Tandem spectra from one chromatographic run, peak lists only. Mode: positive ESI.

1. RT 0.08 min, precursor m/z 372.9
133.3 5
284.5 5
285.3 7
287.8 3
337.2 7
355.2 31
355.9 97
356.8 100

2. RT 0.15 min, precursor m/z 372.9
259.7 11
285.8 16
297.5 7
354.8 21
355.8 90
356.8 100

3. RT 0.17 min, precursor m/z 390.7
149.1 100
166.6 32
189.0 16
260.6 18
278.6 73
298.7 26

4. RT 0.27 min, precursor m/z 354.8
266.7 11
268.7 14
284.7 100

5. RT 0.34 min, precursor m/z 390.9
148.9 100
149.7 5
166.6 46
260.3 50
278.7 89
298.0 13

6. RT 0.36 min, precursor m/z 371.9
240.8 5
266.9 3
285.3 10
354.9 100
355.8 65

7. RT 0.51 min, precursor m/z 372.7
147.6 5
286.7 7
302.8 10
355.8 100
356.8 52
373.1 12

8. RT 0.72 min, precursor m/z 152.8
78.8 26
82.9 9
106.8 34
109.0 8
110.1 9
125.0 16
135.1 100
152.9 5

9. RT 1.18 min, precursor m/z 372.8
285.7 15
286.8 4
355.9 100
356.8 88

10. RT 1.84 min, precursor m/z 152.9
81.6 26
94.9 27
107.0 14
108.7 100
123.5 6
134.2 33
135.0 59

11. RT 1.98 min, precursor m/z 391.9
112.4 4
149.0 100
150.1 26
166.9 27
167.6 8
205.9 5
261.9 7
277.7 12
278.8 29
372.9 8

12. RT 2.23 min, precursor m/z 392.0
149.0 100
150.0 7
166.1 3
166.8 57
167.8 4
259.5 6
260.4 23
261.6 5
278.7 88
279.6 7

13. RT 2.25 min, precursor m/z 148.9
44.8 5
72.8 15
87.8 20
106.9 4
115.9 5
116.6 100
129.8 10
130.9 14
134.4 78
148.9 17

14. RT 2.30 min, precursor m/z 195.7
89.0 5
132.8 4
136.8 11
150.9 5
162.5 13
163.7 100
176.9 6
178.9 8
181.6 59
195.4 4

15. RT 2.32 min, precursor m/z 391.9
110.9 5
112.1 9
149.0 96
150.1 13
163.0 4
166.8 45
260.3 30
278.7 100
279.6 12
320.4 7

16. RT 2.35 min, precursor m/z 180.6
94.9 8
104.8 20
122.8 31
139.2 15
144.8 9
148.9 44
152.8 24
162.0 10
162.7 100
166.4 25

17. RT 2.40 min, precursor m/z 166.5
74.8 26
86.7 28
105.0 19
107.0 26
120.0 46
134.7 20
148.5 100
150.6 30
151.4 48
152.4 96

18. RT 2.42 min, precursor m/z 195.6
110.9 18
132.8 15
133.9 4
162.7 43
163.7 100
167.0 5
177.3 13
180.3 17
181.4 56

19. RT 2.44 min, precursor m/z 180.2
95.6 14
104.8 22
148.9 8
162.8 100
165.9 19
169.6 25
172.4 14
180.2 4

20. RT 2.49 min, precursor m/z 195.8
89.0 3
162.9 14
163.7 100
176.6 4
179.1 8
180.2 8
180.9 9
181.5 52
183.6 3

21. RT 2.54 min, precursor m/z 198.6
68.9 21
141.8 18
153.0 53
162.9 25
166.9 15
174.6 40
179.1 100
179.8 17
183.2 64
198.8 16

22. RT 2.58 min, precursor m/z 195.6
132.7 10
138.7 5
160.0 4
162.8 31
163.7 100
176.8 7
178.5 8
180.4 25
181.4 68
195.7 15

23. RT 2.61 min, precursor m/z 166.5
80.9 7
105.0 7
106.9 15
120.5 27
134.8 23
147.3 14
148.8 100
151.4 14
152.5 91
155.0 8

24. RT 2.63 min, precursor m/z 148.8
72.9 11
86.7 23
101.8 24
102.8 8
106.3 8
116.7 100
120.8 17
129.7 29
131.0 86
134.6 53

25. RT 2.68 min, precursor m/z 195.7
88.8 7
152.8 9
163.1 49
163.8 70
166.9 9
176.7 10
180.4 44
181.3 100
183.1 7
195.6 9

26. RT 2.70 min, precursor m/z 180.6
104.9 21
105.7 17
108.2 12
108.8 8
138.9 8
143.7 15
148.7 7
152.9 7
162.8 100
166.5 28

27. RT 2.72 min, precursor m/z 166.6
90.9 31
106.8 25
120.0 20
120.9 19
122.9 26
133.6 22
134.5 53
148.7 100
151.9 58
152.7 40

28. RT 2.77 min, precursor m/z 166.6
56.9 16
88.5 27
92.9 19
104.8 31
119.9 50
132.4 17
147.1 16
148.6 100
152.4 69
166.6 15

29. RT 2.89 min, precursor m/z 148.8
86.0 13
104.8 18
106.1 12
106.9 13
116.7 100
120.8 4
129.8 19
130.8 57
134.4 92
148.8 13

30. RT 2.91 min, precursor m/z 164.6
104.8 8
105.8 7
117.4 13
131.6 47
132.8 32
133.7 47
146.9 19
148.5 7
149.6 100
150.7 6

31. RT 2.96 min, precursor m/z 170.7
66.7 9
68.6 6
82.7 5
98.5 12
124.2 8
135.0 18
138.6 13
151.9 11
152.7 100
161.7 8

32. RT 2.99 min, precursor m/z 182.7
84.9 7
122.8 10
135.9 20
146.8 18
149.7 14
150.9 8
154.7 15
164.9 100
166.3 12
167.5 45

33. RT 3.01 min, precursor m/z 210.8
148.9 100
154.9 6
157.5 6
161.8 13
174.9 8
177.8 16
178.8 11
192.7 29
195.3 13
196.6 10

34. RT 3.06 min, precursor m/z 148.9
72.0 5
84.8 4
104.8 16
115.9 24
116.6 100
130.7 23
133.0 8
134.5 85

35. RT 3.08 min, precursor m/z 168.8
86.8 10
92.9 8
106.7 9
126.8 8
132.8 31
136.8 9
139.8 12
140.9 14
150.7 100
154.6 27

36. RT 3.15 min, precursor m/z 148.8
83.8 27
116.5 100
129.9 7
130.9 28
134.5 41
148.6 11

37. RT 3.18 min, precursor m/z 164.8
104.9 50
120.6 30
131.7 67
132.8 73
133.8 68
136.9 45
146.6 25
149.0 21
149.7 100
150.7 89

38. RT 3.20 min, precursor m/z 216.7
112.7 13
128.8 16
136.7 12
140.7 18
142.9 16
159.4 35
180.8 14
183.4 15
198.7 100
216.8 13

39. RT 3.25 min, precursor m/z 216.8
68.6 9
70.9 12
110.5 11
118.8 16
156.7 29
180.5 6
184.8 17
194.7 15
198.8 100
202.8 7

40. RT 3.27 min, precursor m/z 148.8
99.6 7
102.3 10
116.5 100
120.4 29
121.0 13
129.5 6
130.7 29
133.6 9
134.6 92
138.8 6

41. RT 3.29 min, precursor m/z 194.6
90.7 13
97.1 11
148.3 14
161.7 100
162.7 9
167.1 8
176.8 52
179.0 13
179.6 58
195.0 24

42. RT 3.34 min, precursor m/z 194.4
86.8 5
133.8 5
138.0 12
138.9 4
153.1 6
156.7 5
158.9 7
161.6 29
176.7 19
179.6 100

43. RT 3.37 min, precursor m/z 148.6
84.6 4
115.5 5
116.6 100
129.9 33
130.7 5
133.3 8
134.5 17
138.0 20

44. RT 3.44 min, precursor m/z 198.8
95.1 21
134.9 27
138.7 78
162.8 39
163.6 21
166.7 80
170.7 31
181.0 78
183.3 38
184.3 100

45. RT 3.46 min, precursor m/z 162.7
86.8 38
89.0 22
104.7 41
106.8 100
131.0 39
134.7 31
144.8 98
147.6 31
148.5 72
163.1 24

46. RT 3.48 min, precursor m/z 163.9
91.9 18
104.9 36
106.8 27
119.7 32
130.8 13
131.8 26
133.5 71
148.3 19
149.6 100
151.7 22

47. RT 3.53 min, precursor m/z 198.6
66.9 27
83.6 25
107.0 54
110.7 62
134.8 29
162.5 24
166.6 60
170.7 100
179.7 55
181.3 50

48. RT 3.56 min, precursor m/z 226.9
72.8 15
86.7 6
148.9 5
155.8 6
180.7 39
182.2 10
190.8 30
194.7 9
208.7 100
226.8 26

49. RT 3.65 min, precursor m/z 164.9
102.8 16
117.7 11
119.7 14
122.8 12
131.8 27
132.7 47
133.8 22
134.7 40
149.6 67
150.5 100

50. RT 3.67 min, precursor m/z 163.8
88.8 32
104.8 77
106.7 44
116.7 25
119.6 29
130.4 58
131.8 49
133.7 100
148.8 38
149.6 63

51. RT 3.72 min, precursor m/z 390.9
111.3 10
112.6 8
148.3 9
149.0 62
165.0 8
166.7 79
260.5 47
278.6 100
349.1 11
368.1 9

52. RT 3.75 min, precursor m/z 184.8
122.6 18
124.7 21
138.7 13
149.2 17
155.7 28
156.9 10
166.0 12
166.9 100
170.9 11
173.4 18

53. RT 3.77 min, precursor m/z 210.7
86.8 11
123.1 8
148.9 100
163.7 20
177.5 18
179.0 31
182.4 13
192.8 40
195.1 33
196.3 16

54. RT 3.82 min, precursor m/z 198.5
82.5 50
115.0 26
132.8 20
142.0 49
149.0 20
151.2 35
163.2 22
165.6 59
180.8 100
184.5 42

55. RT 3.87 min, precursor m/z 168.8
122.8 15
132.8 9
140.9 11
149.9 11
150.9 100
154.7 11
169.0 12

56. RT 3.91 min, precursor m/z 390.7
112.7 11
149.0 96
166.9 56
260.5 10
277.7 10
278.7 100
298.6 7
319.2 7
372.7 15
376.4 8

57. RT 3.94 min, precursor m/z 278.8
91.0 27
149.0 48
166.7 41
203.2 8
204.7 100
221.5 34
232.9 18
233.6 7
260.7 76
263.3 26

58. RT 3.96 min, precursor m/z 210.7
109.0 15
148.9 100
164.9 10
175.8 19
177.6 41
178.6 7
182.5 10
191.3 8
192.8 50
195.5 29

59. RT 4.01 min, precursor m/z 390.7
111.5 9
149.0 100
166.7 37
241.0 3
250.9 5
260.0 11
260.7 18
278.8 39
342.2 5
346.9 3

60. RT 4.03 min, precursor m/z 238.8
109.0 9
116.5 8
149.0 9
162.9 100
163.6 12
171.9 14
193.1 7
210.5 10
220.9 20
223.5 10

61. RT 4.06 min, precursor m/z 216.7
113.0 10
120.8 11
129.7 16
139.6 6
142.7 9
180.9 9
197.5 6
198.7 100
202.6 14
216.5 48

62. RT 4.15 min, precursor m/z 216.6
112.8 11
117.1 14
126.9 9
129.7 5
156.3 13
168.6 24
180.8 12
197.2 6
198.8 100
202.5 7

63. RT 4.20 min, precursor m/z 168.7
94.9 9
106.8 7
108.4 22
124.3 15
131.5 11
132.5 13
136.9 9
140.8 7
150.8 100
154.5 10

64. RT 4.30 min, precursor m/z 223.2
126.6 17
164.8 30
176.7 100
187.9 16
192.9 11
204.6 32
205.4 16
216.5 10
220.8 14
222.9 61

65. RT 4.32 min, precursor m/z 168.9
59.0 6
106.9 11
112.7 4
122.6 4
131.9 14
133.1 10
136.8 15
149.9 7
150.8 100
154.6 14

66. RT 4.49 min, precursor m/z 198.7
135.1 8
163.3 11
165.3 14
166.3 15
171.1 9
180.0 9
180.8 100
183.3 9
184.0 11
184.8 22

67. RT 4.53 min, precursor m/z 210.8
103.9 16
129.5 5
140.8 40
148.9 100
154.7 4
163.5 13
164.5 12
168.7 6
175.0 32
192.7 71

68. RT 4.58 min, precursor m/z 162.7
105.0 56
106.7 51
117.8 8
120.5 16
129.7 25
131.8 32
137.6 10
144.7 100
147.7 49
148.6 62

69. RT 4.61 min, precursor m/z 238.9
125.7 7
150.9 3
162.8 100
181.0 4
202.3 3
203.0 5
210.3 15
228.1 14

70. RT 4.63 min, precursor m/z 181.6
106.9 5
122.9 26
138.8 13
148.7 39
162.8 100
163.7 28
164.8 36
166.7 38
167.6 24
181.9 11

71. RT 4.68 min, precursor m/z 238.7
104.7 8
150.7 3
162.9 100
168.3 12
176.7 5
192.0 4
203.1 23
210.4 11
220.4 13
221.1 7

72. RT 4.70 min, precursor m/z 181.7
104.7 20
107.0 5
121.1 5
122.8 18
134.7 8
135.8 6
162.9 100
164.8 6
166.6 8
167.6 43

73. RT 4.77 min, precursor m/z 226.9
96.8 9
114.0 19
118.9 14
135.1 6
181.3 25
201.7 16
208.9 100

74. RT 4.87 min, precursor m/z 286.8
178.7 39
216.8 66
240.4 53
254.5 41
272.7 100

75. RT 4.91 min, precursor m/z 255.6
194.9 26
201.7 35
218.8 27
236.4 55
237.1 100
238.8 35
240.6 25
241.5 17
242.6 29
251.8 24

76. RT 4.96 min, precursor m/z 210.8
96.8 5
108.8 16
141.0 10
148.8 100
168.9 7
177.8 13
181.9 7
192.7 51
193.3 8
196.1 4

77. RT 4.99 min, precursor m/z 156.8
84.4 14
94.8 21
96.8 18
110.7 13
111.8 62
120.8 38
127.1 23
137.6 43
138.6 100
148.6 30

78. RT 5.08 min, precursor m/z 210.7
144.1 21
148.9 100
158.6 8
174.7 9
177.7 17
178.8 6
182.6 19
192.8 56
195.2 4
196.5 21

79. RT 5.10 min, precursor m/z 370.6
128.5 4
240.6 4
258.3 12
259.0 5
272.7 6
354.8 100

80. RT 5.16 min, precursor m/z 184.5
100.9 19
107.0 34
114.8 35
120.8 19
128.3 50
129.1 30
155.9 39
166.7 100
174.2 49
184.2 77

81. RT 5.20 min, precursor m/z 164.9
104.9 36
107.0 13
117.6 19
119.7 16
131.6 37
133.0 96
133.8 47
146.9 15
149.5 100
150.5 73

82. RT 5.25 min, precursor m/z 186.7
82.9 19
140.6 28
153.6 23
154.9 44
158.8 37
167.8 22
168.7 100
169.6 21
172.8 33
186.8 42

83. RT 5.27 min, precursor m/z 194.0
58.7 4
147.9 5
161.7 49
164.9 4
175.1 18
176.9 11
179.6 100

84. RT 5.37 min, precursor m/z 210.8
94.9 8
125.7 10
132.7 5
145.5 6
148.9 100
165.0 11
174.9 7
192.2 17
195.6 13
210.7 6

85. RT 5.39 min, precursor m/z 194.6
91.1 10
108.4 8
148.8 9
152.4 13
161.7 64
162.8 16
176.7 43
178.7 19
179.6 100
180.6 15

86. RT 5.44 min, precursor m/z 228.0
126.8 9
137.0 7
147.4 8
149.1 15
177.2 9
180.7 13
193.0 7
208.8 10
209.6 7
210.8 100

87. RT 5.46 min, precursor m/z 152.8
82.8 8
96.7 6
106.6 11
110.5 4
134.1 15
134.8 100
136.0 12

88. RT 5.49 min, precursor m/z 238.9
132.8 14
147.8 14
162.8 100
177.4 15
207.9 11
219.7 10
220.6 15
221.2 11
221.9 8
224.5 5

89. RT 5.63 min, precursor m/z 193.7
58.8 10
116.7 9
148.9 12
161.0 23
161.7 100
164.7 21
176.5 10
178.7 70
179.5 87
193.7 14

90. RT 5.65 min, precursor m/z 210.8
82.9 21
95.1 8
98.4 11
148.9 100
170.2 11
175.2 33
178.8 30
182.4 7
192.7 47
195.4 18

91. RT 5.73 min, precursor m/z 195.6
72.8 7
132.8 11
135.1 11
148.6 8
162.3 20
163.5 100
176.6 37
178.7 8
180.4 12
181.4 41

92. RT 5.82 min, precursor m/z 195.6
159.2 21
162.7 22
163.7 100
177.0 11
178.9 7
180.5 39
181.4 27
185.6 8
191.3 5
195.7 7

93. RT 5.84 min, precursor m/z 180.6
104.6 15
117.2 6
122.9 12
148.7 14
162.0 8
162.7 100
165.5 23
166.3 7
167.6 10
180.5 6

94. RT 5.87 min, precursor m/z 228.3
115.8 5
143.9 9
156.5 7
192.8 5
210.7 100
226.4 17

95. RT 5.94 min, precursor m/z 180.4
105.1 9
105.9 8
106.9 13
122.9 9
148.9 4
150.8 12
162.8 100
166.6 8
180.6 26

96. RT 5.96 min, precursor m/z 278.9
149.1 38
190.7 6
204.0 21
204.7 100
222.8 5
231.0 17
235.0 8
250.9 9
260.8 6
267.9 8

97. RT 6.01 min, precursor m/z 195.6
161.4 16
162.8 23
163.7 100
167.9 15
176.7 32
178.6 29
180.6 58
181.5 31
182.2 17
194.0 15

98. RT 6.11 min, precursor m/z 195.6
132.6 14
141.3 12
150.7 9
162.8 49
163.7 100
167.0 15
176.7 26
180.8 42
181.5 80
195.7 36

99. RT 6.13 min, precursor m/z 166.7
104.9 46
108.9 8
119.9 9
133.7 10
134.8 75
148.7 100
150.8 4
151.6 19
152.6 65
166.5 14

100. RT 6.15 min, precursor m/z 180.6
86.9 6
120.8 7
122.8 26
135.2 6
148.7 21
149.6 12
150.6 6
162.2 43
162.9 100
165.5 24

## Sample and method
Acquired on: LCQ Advantage
Preparation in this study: Culture extracts fractionated into seven fractions (A-G), each run in triplicate; LC-MS/MS on an LCQ Advantage ion trap.
Run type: medium control
Treatment: taurolithocholic acid (TLCA)
Study: Biofilm inhibitor taurolithocholic acid alters colony morphology, specialized metabolism, and virulence of Pseudomonas aeruginosa
Tags: Bile acids, biofilms, taurolithocholic acid
